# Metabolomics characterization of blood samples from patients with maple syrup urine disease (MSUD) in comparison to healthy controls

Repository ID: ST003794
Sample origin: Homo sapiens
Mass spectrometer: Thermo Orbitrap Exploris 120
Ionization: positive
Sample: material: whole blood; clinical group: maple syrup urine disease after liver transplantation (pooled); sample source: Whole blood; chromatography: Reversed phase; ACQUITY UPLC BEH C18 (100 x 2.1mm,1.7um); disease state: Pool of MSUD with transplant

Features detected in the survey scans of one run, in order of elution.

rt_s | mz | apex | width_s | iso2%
34 | 257.074 | 1.0e5 | 5 | -
34 | 477.079 | 4.4e5 | 2 | -
34 | 443.986 | 2.7e5 | 7 | -
34 | 306.093 | 1.7e5 | 3 | -
34 | 242.113 | 1.6e5 | 3 | -
34 | 458.187 | 1.4e5 | 2 | -
34 | 716.258 | 1.4e5 | 3 | -
34 | 143.034 | 1.4e5 | 5 | -
34 | 114.055 | 1.3e5 | 5 | -
34 | 229.129 | 1.3e5 | 4 | -
34 | 482.198 | 1.2e5 | 2 | -
34 | 323.996 | 1.1e5 | 9 | -
35 | 349.018 | 1.3e6 | 6 | 31
35 | 138.055 | 7.1e5 | 2 | -
35 | 381.986 | 6.9e5 | 14 | -
35 | 186.076 | 6.3e5 | 4 | -
35 | 117.068 | 2.7e5 | 3 | -
35 | 461.073 | 2.7e5 | 2 | -
35 | 769.170 | 2.2e5 | 2 | -
35 | 353.036 | 1.4e5 | 8 | -
35 | 870.309 | 1.3e5 | 5 | -
35 | 276.155 | 1.1e5 | 3 | -
35 | 342.007 | 1.1e5 | 5 | -
35 | 205.118 | 1.3e6 | 2 | -
35 | 230.114 | 9.3e5 | 3 | -
35 | 708.256 | 2.7e5 | 4 | -
35 | 302.019 | 2.6e5 | 9 | -
35 | 315.068 | 2.4e5 | 14 | -
35 | 157.061 | 2.3e5 | 3 | -
35 | 641.109 | 2.1e5 | 4 | -
35 | 383.983 | 2.1e5 | 7 | -
35 | 168.066 | 1.8e5 | 2 | -
35 | 345.106 | 1.3e5 | 3 | -
35 | 231.134 | 1.3e5 | 3 | -
35 | 361.222 | 1.1e5 | 4 | -
35 | 157.024 | 1.0e5 | 5 | -
35 | 238.092 | 3.0e5 | 3 | -
35 | 69.033 | 3.0e5 | 3 | -
35 | 294.090 | 2.7e5 | 2 | -
35 | 162.076 | 2.7e5 | 3 | -
